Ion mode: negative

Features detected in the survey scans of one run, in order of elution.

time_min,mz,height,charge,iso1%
0.86,345.993,3.7e1,-,-
0.87,102.055,5.6e1,-,-
0.87,517.140,3.5e1,-,-
0.87,124.983,3.4e1,-,-
0.87,153.995,2.5e1,-,-
0.90,195.903,3.0e1,-,-
0.90,605.008,2.2e1,-,-
0.90,171.007,1.9e1,-,-
0.91,261.072,4.5e1,-,-
0.91,377.078,1.1e1,-,-
0.93,567.048,3.4e1,-,-
0.94,917.116,4.9e1,-,-
0.94,113.025,2.5e1,-,-
0.95,1041.136,4.3e1,-,-
0.96,775.065,5.6e1,-,-
0.96,851.022,5.5e1,-,-
0.96,323.028,5.2e1,-,-
0.96,982.136,3.1e1,-,-
0.96,736.118,4.4e1,-,-
0.98,974.971,5.2e1,-,-
0.99,318.740,4.5e1,-,-
0.99,197.913,3.1e1,-,-
0.99,333.059,2.6e1,-,-
0.99,116.928,2.2e1,-,-
1.00,360.715,3.4e1,-,-
1.00,738.913,2.9e1,-,-
1.00,648.095,2.4e1,-,-
1.01,685.842,5.5e1,-,-
1.01,783.804,4.0e1,-,-
1.01,964.918,3.4e1,-,-
1.01,345.907,2.1e1,-,-
1.01,224.800,2.9e1,-,-
1.01,713.888,1.8e1,-,-
1.01,798.759,1.8e1,-,-
1.02,549.915,3.5e1,-,-
1.02,1018.005,2.1e1,-,-
1.02,186.860,1.6e1,-,-
1.03,700.788,2.4e1,-,-
1.03,322.858,2.0e1,-,-
1.05,617.958,3.6e1,-,-
